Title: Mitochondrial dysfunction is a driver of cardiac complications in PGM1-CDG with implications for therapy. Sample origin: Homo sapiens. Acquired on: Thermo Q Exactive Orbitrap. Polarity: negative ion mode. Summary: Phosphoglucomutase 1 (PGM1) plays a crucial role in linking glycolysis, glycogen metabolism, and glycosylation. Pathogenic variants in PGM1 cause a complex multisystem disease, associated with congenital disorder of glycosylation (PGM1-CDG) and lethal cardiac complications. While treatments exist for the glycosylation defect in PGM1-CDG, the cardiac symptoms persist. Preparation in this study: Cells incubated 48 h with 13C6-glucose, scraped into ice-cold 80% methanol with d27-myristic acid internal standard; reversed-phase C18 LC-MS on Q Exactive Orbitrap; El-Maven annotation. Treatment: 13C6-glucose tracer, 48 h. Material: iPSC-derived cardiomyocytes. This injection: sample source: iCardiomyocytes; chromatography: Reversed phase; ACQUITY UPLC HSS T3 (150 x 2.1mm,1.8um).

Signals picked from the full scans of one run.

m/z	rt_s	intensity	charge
185.043	490	2.5e6	1
94.981	490	2.0e6	-
399.979	490	1.1e6	-
398.981	490	1.0e6	-
267.072	490	8.8e5	-
237.974	490	8.7e5	-
99.009	490	7.8e5	-
160.893	490	6.5e5	-
171.030	490	5.4e5	-
115.921	490	8.9e6	-
118.927	490	1.0e6	-
295.911	490	8.5e5	-
280.168	490	7.9e5	-
221.955	490	5.2e5	-
208.950	491	4.9e6	-
156.991	491	1.2e6	-
175.962	491	6.4e5	-
159.894	491	6.2e5	-
103.040	491	8.3e6	-
117.929	491	4.1e6	-
223.020	491	3.2e6	-
201.025	491	2.1e6	1
75.009	491	1.7e6	-
212.910	491	1.4e6	-
169.012	491	1.1e6	-
218.981	491	6.9e5	-
237.871	491	5.1e5	-
316.978	492	5.0e6	-
140.012	492	3.2e6	-
213.908	492	2.7e6	-
235.978	492	2.3e6	-
174.114	492	1.0e6	1
134.047	492	9.6e5	-
299.005	492	7.1e5	-
237.971	492	6.1e5	-
113.926	492	5.4e5	-
294.913	492	5.2e5	-
234.872	492	4.8e5	-
283.028	492	4.6e5	-
119.035	493	5.8e6	-
132.923	493	1.4e6	-
217.003	494	4.8e6	-
178.973	494	3.6e6	-
100.934	494	1.9e6	-
145.062	494	1.6e6	-
186.885	494	6.4e5	-
260.975	494	6.2e5	-
174.947	494	6.1e5	-
214.906	494	5.5e5	-
96.970	495	1.5e7	-
115.921	495	9.5e6	-
117.929	495	4.2e6	-
114.934	495	1.8e6	-
99.926	495	1.5e6	-
187.885	495	9.6e5	-
156.895	495	5.9e5	-
130.944	497	4.0e6	-
292.934	498	6.8e5	-
293.932	499	2.0e6	1
211.929	500	6.5e6	-
187.885	500	4.1e6	-
160.999	501	6.6e5	-
134.895	501	8.9e6	-
213.926	501	2.1e6	-
118.970	501	1.1e6	-
131.944	501	4.6e5	-
116.972	502	3.0e6	-
184.906	502	7.7e5	-
132.954	502	8.0e5	-
128.872	503	1.3e6	-
196.092	503	5.5e5	-
298.142	504	2.4e6	-
130.957	504	2.1e6	-
194.095	504	1.5e6	-
232.087	504	1.3e6	1
300.139	504	8.4e5	-
187.885	505	4.6e6	-
189.882	505	3.0e6	-
92.928	505	2.5e6	-
212.928	505	1.0e6	-
191.879	505	4.7e5	-
188.882	506	4.9e5	-
163.840	507	8.4e6	-
136.892	507	8.3e6	-
165.837	507	7.9e6	-
210.931	507	5.9e6	1
162.843	507	5.0e6	-
167.834	507	2.5e6	-
129.871	507	2.3e6	-
186.887	507	2.0e6	-
272.155	507	2.0e6	1
94.925	507	1.8e6	-
129.869	507	1.4e6	-
131.866	507	9.9e5	-
214.924	507	9.9e5	-
130.869	507	7.4e5	-
188.884	508	1.0e6	-
119.035	509	6.6e6	-
136.892	509	9.7e6	-
70.946	510	6.7e6	-
